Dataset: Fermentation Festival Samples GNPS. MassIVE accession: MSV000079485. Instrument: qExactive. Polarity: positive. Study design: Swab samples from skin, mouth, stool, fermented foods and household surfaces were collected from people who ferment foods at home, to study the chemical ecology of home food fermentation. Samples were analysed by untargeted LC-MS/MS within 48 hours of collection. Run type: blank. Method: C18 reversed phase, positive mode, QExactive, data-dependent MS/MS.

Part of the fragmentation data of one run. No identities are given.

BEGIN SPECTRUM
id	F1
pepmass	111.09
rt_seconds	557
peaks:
* 110.071 | 4
* 111.055 | 1
* 111.068 | 1
* 111.092 | 100
END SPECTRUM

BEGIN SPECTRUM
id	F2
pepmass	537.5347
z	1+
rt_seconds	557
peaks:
* 281.295 | 24
* 282.279 | 100
* 299.305 | 14
END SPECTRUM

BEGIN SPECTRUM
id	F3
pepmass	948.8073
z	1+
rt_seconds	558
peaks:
* 197.012 | 16
* 213.006 | 29
* 214.985 | 25
* 229.001 | 100
* 232.995 | 16
* 240.983 | 16
* 247.012 | 25
* 254.962 | 21
* 254.999 | 17
* 267.089 | 17
* 281.105 | 21
* 283.084 | 12
* 297.099 | 13
* 325.076 | 18
* 339.092 | 13
* 435.275 | 11
* 601.486 | 64
* 769.673 | 77
END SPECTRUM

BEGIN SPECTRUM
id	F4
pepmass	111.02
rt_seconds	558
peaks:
* 110.071 | 4
* 111.044 | 1
* 111.056 | 1
* 111.068 | 3
* 111.092 | 100
END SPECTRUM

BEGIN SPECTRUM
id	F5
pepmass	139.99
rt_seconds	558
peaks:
* 111.092 | 4
* 116.972 | 100
* 122.071 | 62
* 123.055 | 7
* 123.092 | 17
END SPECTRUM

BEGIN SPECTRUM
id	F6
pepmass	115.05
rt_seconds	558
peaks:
* 115.050 | 69
* 115.076 | 43
* 115.087 | 22
* 115.095 | 100
* 115.123 | 25
END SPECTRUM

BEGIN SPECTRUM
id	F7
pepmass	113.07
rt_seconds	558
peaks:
* 113.060 | 11
* 113.071 | 58
* 113.084 | 13
* 113.090 | 62
* 113.107 | 100
END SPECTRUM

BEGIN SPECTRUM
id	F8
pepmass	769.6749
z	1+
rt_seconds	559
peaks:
* 197.011 | 16
* 198.991 | 9
* 213.006 | 29
* 214.986 | 40
* 229.001 | 100
* 230.981 | 8
* 232.996 | 17
* 247.012 | 25
* 248.991 | 7
* 267.090 | 5
* 281.105 | 5
* 435.277 | 5
* 769.676 | 12
END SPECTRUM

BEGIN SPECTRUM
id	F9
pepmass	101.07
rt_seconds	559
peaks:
* 101.035 | 63
* 101.071 | 100
* 101.108 | 36
END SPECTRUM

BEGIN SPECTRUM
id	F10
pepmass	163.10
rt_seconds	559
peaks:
* 105.034 | 9
* 107.061 | 1
* 109.076 | 2
* 110.071 | 1
* 119.060 | 1
* 120.056 | 2
* 121.065 | 1
* 121.076 | 8
* 122.071 | 32
* 123.079 | 12
* 135.080 | 2
* 136.087 | 16
* 140.082 | 3
* 145.065 | 7
* 146.071 | 8
* 148.074 | 2
* 163.098 | 100
END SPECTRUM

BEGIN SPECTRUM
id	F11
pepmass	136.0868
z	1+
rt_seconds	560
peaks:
* 107.060 | 2
* 109.076 | 31
* 119.061 | 6
* 136.087 | 100
END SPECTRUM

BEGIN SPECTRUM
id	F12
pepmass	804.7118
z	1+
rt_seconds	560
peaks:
* 197.011 | 17
* 198.991 | 7
* 213.006 | 32
* 214.985 | 31
* 229.001 | 100
* 230.981 | 7
* 232.996 | 17
* 247.011 | 22
* 248.990 | 5
* 267.089 | 11
* 281.104 | 10
* 283.083 | 8
* 297.100 | 6
* 299.078 | 5
* 435.276 | 11
* 449.293 | 6
* 451.271 | 5
* 769.672 | 85
END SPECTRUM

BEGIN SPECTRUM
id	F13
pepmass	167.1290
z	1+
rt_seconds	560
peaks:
* 109.076 | 24
* 110.084 | 6
* 111.092 | 5
* 124.087 | 11
* 125.082 | 100
* 126.102 | 10
* 138.102 | 6
* 150.102 | 43
* 167.129 | 44
END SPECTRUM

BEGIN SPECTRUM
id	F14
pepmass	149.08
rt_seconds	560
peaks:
* 105.034 | 2
* 107.061 | 12
* 108.056 | 12
* 108.068 | 5
* 109.064 | 5
* 121.028 | 13
* 122.071 | 53
* 131.049 | 7
* 132.056 | 5
* 140.082 | 16
* 149.082 | 100
END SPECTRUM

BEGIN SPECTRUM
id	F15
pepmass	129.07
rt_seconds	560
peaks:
* 111.081 | 10
* 111.092 | 7
* 112.095 | 100
END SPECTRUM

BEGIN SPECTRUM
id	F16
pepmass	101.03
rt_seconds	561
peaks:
* 101.035 | 71
* 101.061 | 14
* 101.071 | 100
* 101.108 | 33
END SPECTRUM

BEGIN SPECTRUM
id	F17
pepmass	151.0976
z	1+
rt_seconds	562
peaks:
* 107.086 | 4
* 109.076 | 9
* 110.071 | 44
* 111.079 | 67
* 124.087 | 13
* 134.071 | 8
* 151.098 | 100
END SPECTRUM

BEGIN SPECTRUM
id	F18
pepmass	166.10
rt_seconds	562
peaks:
* 115.964 | 5
* 124.087 | 100
* 125.071 | 7
* 125.082 | 6
* 142.967 | 20
* 166.097 | 48
END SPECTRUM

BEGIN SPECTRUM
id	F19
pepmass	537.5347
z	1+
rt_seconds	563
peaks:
* 281.295 | 22
* 282.279 | 100
* 299.305 | 14
END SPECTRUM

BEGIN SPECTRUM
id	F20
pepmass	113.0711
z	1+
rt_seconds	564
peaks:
* 112.076 | 2
* 113.060 | 10
* 113.071 | 67
* 113.084 | 14
* 113.090 | 75
* 113.107 | 100
END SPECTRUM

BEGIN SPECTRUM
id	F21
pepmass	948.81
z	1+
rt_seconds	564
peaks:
* 197.012 | 15
* 213.006 | 38
* 214.985 | 32
* 229.001 | 100
* 232.996 | 16
* 240.983 | 17
* 247.012 | 25
* 254.962 | 25
* 254.998 | 16
* 267.090 | 17
* 268.978 | 12
* 281.105 | 24
* 297.100 | 16
* 325.077 | 22
* 339.092 | 13
* 435.278 | 14
* 601.484 | 78
* 769.673 | 73
END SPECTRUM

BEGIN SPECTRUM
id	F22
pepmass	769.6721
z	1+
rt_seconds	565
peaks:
* 197.011 | 16
* 198.991 | 11
* 213.006 | 31
* 214.986 | 43
* 229.001 | 100
* 230.981 | 7
* 232.996 | 17
* 247.012 | 22
* 248.991 | 7
* 267.089 | 5
* 281.104 | 5
* 283.084 | 4
* 435.278 | 4
* 769.673 | 12
END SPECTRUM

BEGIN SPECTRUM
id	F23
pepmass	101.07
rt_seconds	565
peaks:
* 101.035 | 68
* 101.071 | 100
* 101.108 | 35
END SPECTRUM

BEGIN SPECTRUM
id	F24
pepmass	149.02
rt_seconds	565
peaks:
* 105.034 | 5
* 107.061 | 12
* 108.056 | 14
* 108.068 | 6
* 109.064 | 6
* 121.029 | 16
* 122.071 | 61
* 131.049 | 7
* 132.056 | 3
* 140.082 | 18
* 149.023 | 100
END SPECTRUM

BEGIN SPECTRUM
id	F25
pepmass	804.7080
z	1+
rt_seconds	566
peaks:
* 197.012 | 15
* 198.991 | 10
* 213.006 | 25
* 214.986 | 28
* 229.001 | 100
* 230.980 | 6
* 232.997 | 14
* 247.011 | 20
* 248.991 | 5
* 267.089 | 8
* 281.106 | 11
* 283.085 | 4
* 297.100 | 6
* 435.277 | 11
* 449.293 | 6
* 451.270 | 5
* 769.673 | 87
END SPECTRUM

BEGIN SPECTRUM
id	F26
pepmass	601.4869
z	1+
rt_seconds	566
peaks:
* 197.012 | 17
* 198.991 | 9
* 213.006 | 37
* 214.985 | 42
* 229.001 | 100
* 230.981 | 9
* 232.996 | 13
* 247.012 | 19
* 248.992 | 4
* 267.090 | 16
* 281.105 | 9
* 283.085 | 11
* 297.100 | 7
* 601.493 | 10
END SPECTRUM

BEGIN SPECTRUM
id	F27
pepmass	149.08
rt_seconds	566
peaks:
* 105.034 | 4
* 107.061 | 12
* 108.056 | 11
* 108.069 | 6
* 121.028 | 15
* 122.071 | 55
* 131.049 | 2
* 132.055 | 5
* 140.082 | 15
* 149.082 | 100
END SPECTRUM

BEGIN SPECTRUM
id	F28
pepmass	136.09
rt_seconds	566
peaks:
* 109.076 | 30
* 119.061 | 7
* 121.089 | 1
* 136.087 | 100
END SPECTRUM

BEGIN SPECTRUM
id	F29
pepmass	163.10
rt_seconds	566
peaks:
* 101.097 | 2
* 105.034 | 11
* 105.045 | 3
* 107.061 | 3
* 107.070 | 2
* 108.055 | 2
* 110.072 | 3
* 120.056 | 3
* 121.076 | 7
* 122.071 | 32
* 123.079 | 19
* 135.080 | 2
* 136.087 | 18
* 140.082 | 2
* 145.065 | 9
* 146.071 | 7
* 163.098 | 100
END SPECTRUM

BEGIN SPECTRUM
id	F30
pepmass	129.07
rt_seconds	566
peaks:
* 111.081 | 10
* 111.092 | 8
* 112.095 | 100
END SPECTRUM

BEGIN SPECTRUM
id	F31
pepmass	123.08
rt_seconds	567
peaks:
* 101.682 | 2
* 123.079 | 100
END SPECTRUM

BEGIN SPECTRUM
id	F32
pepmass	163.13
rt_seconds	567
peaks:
* 105.034 | 20
* 105.045 | 5
* 110.071 | 6
* 119.061 | 4
* 120.056 | 6
* 121.076 | 13
* 122.072 | 100
* 123.079 | 35
* 134.071 | 5
* 135.081 | 5
* 136.087 | 37
* 145.065 | 17
* 146.071 | 27
END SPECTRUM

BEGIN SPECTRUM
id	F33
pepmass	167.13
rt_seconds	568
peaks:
* 109.076 | 22
* 110.072 | 5
* 110.084 | 6
* 111.092 | 8
* 112.087 | 7
* 124.087 | 12
* 125.082 | 100
* 126.103 | 11
* 138.103 | 6
* 150.102 | 51
* 167.129 | 58
END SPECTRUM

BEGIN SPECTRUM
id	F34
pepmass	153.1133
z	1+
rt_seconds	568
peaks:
* 101.011 | 5
* 110.071 | 12
* 111.080 | 5
* 111.092 | 17
* 112.036 | 5
* 112.087 | 100
* 117.960 | 7
* 136.087 | 24
* 153.113 | 51
END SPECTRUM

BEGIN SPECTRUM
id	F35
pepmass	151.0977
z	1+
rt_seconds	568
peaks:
* 107.086 | 7
* 109.076 | 8
* 110.072 | 47
* 111.079 | 71
* 124.087 | 15
* 134.071 | 8
* 151.098 | 100
END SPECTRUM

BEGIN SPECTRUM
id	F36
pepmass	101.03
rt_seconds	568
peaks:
* 101.035 | 72
* 101.071 | 100
* 101.079 | 14
* 101.108 | 36
END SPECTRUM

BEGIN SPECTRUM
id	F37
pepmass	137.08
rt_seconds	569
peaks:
* 109.065 | 4
* 109.076 | 2
* 110.072 | 21
* 110.079 | 3
* 121.098 | 2
* 137.082 | 100
END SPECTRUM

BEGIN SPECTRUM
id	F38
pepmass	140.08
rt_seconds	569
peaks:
* 111.092 | 4
* 116.972 | 91
* 122.071 | 58
* 123.056 | 5
* 123.092 | 19
* 140.082 | 100
END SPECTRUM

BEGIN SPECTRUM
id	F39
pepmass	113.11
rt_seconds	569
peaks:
* 113.060 | 13
* 113.071 | 76
* 113.084 | 14
* 113.090 | 75
* 113.108 | 100
END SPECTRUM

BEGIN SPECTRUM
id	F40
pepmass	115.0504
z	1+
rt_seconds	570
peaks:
* 102.024 | 9
* 115.050 | 100
END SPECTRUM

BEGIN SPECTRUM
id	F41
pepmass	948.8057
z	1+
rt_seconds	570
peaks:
* 197.011 | 16
* 213.006 | 26
* 214.986 | 34
* 229.001 | 100
* 240.983 | 11
* 247.012 | 21
* 254.962 | 21
* 254.999 | 18
* 256.978 | 11
* 267.090 | 15
* 268.979 | 14
* 281.105 | 19
* 283.085 | 15
* 297.100 | 13
* 325.078 | 26
* 435.279 | 14
* 601.486 | 69
* 769.673 | 69
END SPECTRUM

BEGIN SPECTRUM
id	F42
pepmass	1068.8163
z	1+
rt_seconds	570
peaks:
* 147.119 | 35
* 197.011 | 16
* 213.006 | 30
* 214.985 | 18
* 229.001 | 80
* 240.983 | 16
* 247.012 | 22
* 254.962 | 28
* 254.999 | 23
* 267.089 | 27
* 281.105 | 35
* 283.084 | 22
* 297.101 | 20
* 325.077 | 39
* 339.091 | 30
* 409.169 | 42
* 433.298 | 100
* 601.486 | 88
END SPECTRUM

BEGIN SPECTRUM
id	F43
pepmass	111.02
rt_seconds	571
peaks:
* 110.072 | 4
* 111.044 | 1
* 111.057 | 1
* 111.068 | 2
* 111.092 | 100
END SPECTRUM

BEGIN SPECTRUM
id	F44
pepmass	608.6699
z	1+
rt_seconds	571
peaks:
* 268.299 | 5
* 282.315 | 100
* 520.581 | 42
* 538.591 | 11
END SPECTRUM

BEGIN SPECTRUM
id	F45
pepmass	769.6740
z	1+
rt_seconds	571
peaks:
* 197.011 | 16
* 198.991 | 10
* 213.006 | 31
* 214.986 | 38
* 229.001 | 100
* 230.981 | 7
* 232.996 | 17
* 247.012 | 24
* 248.991 | 8
* 267.090 | 5
* 281.105 | 4
* 283.085 | 5
* 435.278 | 5
* 769.674 | 14
END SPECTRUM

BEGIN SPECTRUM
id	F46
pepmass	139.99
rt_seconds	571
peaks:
* 111.092 | 4
* 116.972 | 100
* 122.071 | 59
* 123.055 | 6
* 123.092 | 17
END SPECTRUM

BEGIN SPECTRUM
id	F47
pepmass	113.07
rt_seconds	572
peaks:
* 113.071 | 85
* 113.084 | 15
* 113.090 | 97
* 113.108 | 100
END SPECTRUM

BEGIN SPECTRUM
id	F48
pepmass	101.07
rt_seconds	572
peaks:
* 101.035 | 66
* 101.071 | 100
* 101.079 | 14
* 101.108 | 35
END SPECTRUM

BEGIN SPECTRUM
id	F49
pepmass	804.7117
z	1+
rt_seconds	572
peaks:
* 197.011 | 21
* 198.991 | 10
* 213.006 | 31
* 214.985 | 37
* 229.001 | 100
* 230.981 | 7
* 232.996 | 15
* 247.012 | 23
* 248.991 | 6
* 267.090 | 7
* 281.103 | 9
* 283.084 | 7
* 297.100 | 5
* 435.276 | 11
* 449.293 | 6
* 769.673 | 98
END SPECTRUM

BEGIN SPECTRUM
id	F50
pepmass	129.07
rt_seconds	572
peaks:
* 111.081 | 6
* 111.092 | 11
* 112.095 | 100
END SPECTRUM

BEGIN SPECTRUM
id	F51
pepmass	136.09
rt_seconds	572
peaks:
* 107.061 | 2
* 109.011 | 2
* 109.076 | 29
* 119.060 | 6
* 121.064 | 2
* 121.089 | 1
* 136.087 | 100
END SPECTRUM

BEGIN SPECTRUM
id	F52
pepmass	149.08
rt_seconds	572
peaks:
* 107.061 | 12
* 108.056 | 13
* 108.068 | 3
* 109.064 | 5
* 121.029 | 14
* 122.071 | 62
* 131.049 | 6
* 132.055 | 4
* 140.082 | 21
* 149.082 | 100
END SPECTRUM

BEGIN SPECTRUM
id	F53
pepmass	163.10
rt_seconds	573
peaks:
* 105.033 | 9
* 107.070 | 3
* 108.056 | 2
* 110.071 | 2
* 120.056 | 2
* 121.076 | 6
* 122.072 | 37
* 123.080 | 16
* 123.087 | 2
* 135.081 | 2
* 136.087 | 15
* 140.082 | 3
* 145.065 | 8
* 146.071 | 6
* 163.098 | 100
END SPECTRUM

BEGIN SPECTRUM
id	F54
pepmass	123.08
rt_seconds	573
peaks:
* 108.056 | 3
* 123.079 | 100
END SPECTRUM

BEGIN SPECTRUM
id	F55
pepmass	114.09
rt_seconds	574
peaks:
* 114.067 | 48
* 114.092 | 100
* 114.103 | 15
* 114.128 | 11
END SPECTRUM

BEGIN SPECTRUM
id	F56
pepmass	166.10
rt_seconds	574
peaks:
* 115.964 | 6
* 123.091 | 4
* 124.087 | 100
* 125.071 | 11
* 125.090 | 6
* 142.967 | 15
* 148.112 | 4
* 166.097 | 83
END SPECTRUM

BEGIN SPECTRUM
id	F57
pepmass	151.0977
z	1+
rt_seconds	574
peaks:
* 107.086 | 6
* 109.076 | 7
* 110.072 | 44
* 111.079 | 65
* 124.087 | 13
* 134.071 | 9
* 151.098 | 100
END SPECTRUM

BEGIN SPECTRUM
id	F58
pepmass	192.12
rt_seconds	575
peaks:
* 109.076 | 14
* 110.072 | 39
* 110.845 | 3
* 111.079 | 17
* 112.087 | 19
* 119.050 | 5
* 124.087 | 6
* 125.082 | 4
* 134.071 | 13
* 138.102 | 4
* 149.082 | 11
* 150.103 | 17
* 151.098 | 47
* 152.105 | 15
* 175.098 | 31
* 192.124 | 100
END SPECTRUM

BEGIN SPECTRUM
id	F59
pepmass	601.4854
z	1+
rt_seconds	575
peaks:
* 197.012 | 19
* 198.991 | 10
* 213.006 | 27
* 214.986 | 36
* 229.001 | 100
* 230.981 | 7
* 232.997 | 15
* 247.012 | 22
* 248.990 | 7
* 267.091 | 12
* 281.105 | 9
* 283.085 | 9
* 299.080 | 6
END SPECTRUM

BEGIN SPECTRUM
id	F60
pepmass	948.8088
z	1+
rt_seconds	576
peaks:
* 197.011 | 17
* 213.006 | 23
* 214.986 | 30
* 229.001 | 100
* 240.983 | 15
* 247.012 | 19
* 254.962 | 19
* 254.998 | 16
* 256.978 | 15
* 267.090 | 15
* 281.105 | 21
* 283.085 | 18
* 297.100 | 14
* 325.076 | 18
* 435.274 | 14
* 493.267 | 14
* 601.486 | 69
* 769.673 | 71
END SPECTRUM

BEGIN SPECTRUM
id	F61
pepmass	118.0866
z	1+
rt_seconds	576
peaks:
* 100.112 | 32
* 118.086 | 100
END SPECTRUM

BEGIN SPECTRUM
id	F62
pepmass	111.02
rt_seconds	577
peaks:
* 110.071 | 4
* 111.044 | 1
* 111.057 | 1
* 111.068 | 3
* 111.092 | 100
END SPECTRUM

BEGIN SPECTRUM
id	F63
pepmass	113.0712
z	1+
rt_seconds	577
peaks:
* 113.060 | 11
* 113.071 | 70
* 113.084 | 10
* 113.090 | 74
* 113.108 | 100
END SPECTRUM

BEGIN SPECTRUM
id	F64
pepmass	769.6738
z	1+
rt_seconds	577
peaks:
* 197.012 | 15
* 198.991 | 11
* 213.006 | 31
* 214.986 | 38
* 229.001 | 100
* 230.981 | 10
* 232.996 | 17
* 247.012 | 23
* 248.991 | 8
* 267.090 | 5
* 281.105 | 4
* 283.085 | 4
* 435.279 | 5
* 769.675 | 13
END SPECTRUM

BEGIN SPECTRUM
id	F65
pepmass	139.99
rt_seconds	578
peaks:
* 111.092 | 4
* 116.972 | 100
* 122.071 | 50
* 123.055 | 7
* 123.092 | 16
END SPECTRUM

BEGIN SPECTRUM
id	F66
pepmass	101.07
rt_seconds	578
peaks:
* 101.035 | 57
* 101.071 | 100
* 101.079 | 14
* 101.108 | 30
END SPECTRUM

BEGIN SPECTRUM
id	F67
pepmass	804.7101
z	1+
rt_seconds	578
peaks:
* 197.012 | 18
* 198.991 | 11
* 213.006 | 36
* 214.986 | 36
* 229.001 | 100
* 230.979 | 8
* 232.996 | 13
* 247.012 | 23
* 248.992 | 4
* 267.089 | 9
* 281.105 | 11
* 283.084 | 5
* 297.100 | 7
* 299.079 | 6
* 435.277 | 12
* 449.293 | 6
* 451.272 | 5
* 769.673 | 92
END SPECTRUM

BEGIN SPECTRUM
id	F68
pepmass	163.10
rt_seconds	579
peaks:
* 105.034 | 8
* 105.045 | 2
* 107.071 | 2
* 108.056 | 2
* 110.072 | 4
* 120.056 | 4
* 121.076 | 6
* 122.071 | 38
* 123.079 | 17
* 136.087 | 20
* 140.082 | 4
* 145.065 | 7
* 146.071 | 8
* 148.074 | 2
* 163.098 | 100
END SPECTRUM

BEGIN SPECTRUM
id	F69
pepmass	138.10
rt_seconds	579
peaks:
* 110.071 | 2
* 111.092 | 7
* 120.055 | 2
* 121.076 | 31
* 123.068 | 1
* 138.102 | 100
END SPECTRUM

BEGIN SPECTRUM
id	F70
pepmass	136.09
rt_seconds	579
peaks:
* 107.060 | 1
* 109.076 | 29
* 119.061 | 5
* 136.087 | 100
END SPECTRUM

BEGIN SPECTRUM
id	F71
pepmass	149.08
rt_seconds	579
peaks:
* 105.034 | 5
* 107.061 | 12
* 108.056 | 12
* 108.068 | 5
* 121.028 | 10
* 122.071 | 63
* 131.049 | 5
* 140.082 | 18
* 149.082 | 100
END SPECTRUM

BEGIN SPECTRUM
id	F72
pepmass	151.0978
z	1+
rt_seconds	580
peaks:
* 107.086 | 5
* 109.076 | 8
* 110.072 | 47
* 111.079 | 66
* 124.087 | 15
* 134.071 | 10
* 151.098 | 100
END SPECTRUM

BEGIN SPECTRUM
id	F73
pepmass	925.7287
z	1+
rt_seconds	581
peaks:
* 229.000 | 35
* 254.964 | 41
* 254.998 | 100
* 256.979 | 10
* 257.013 | 8
* 268.978 | 85
* 270.994 | 49
* 274.988 | 10
* 289.005 | 10
* 339.092 | 82
* 341.108 | 27
* 423.184 | 10
* 433.296 | 8
* 434.297 | 8
* 447.346 | 7
* 507.278 | 11
* 601.489 | 10
* 602.489 | 28
END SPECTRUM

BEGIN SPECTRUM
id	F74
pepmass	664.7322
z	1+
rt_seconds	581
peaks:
* 229.738 | 4
* 254.284 | 85
* 282.315 | 100
* 369.226 | 4
* 492.550 | 95
* 494.567 | 36
* 496.272 | 5
* 510.559 | 35
END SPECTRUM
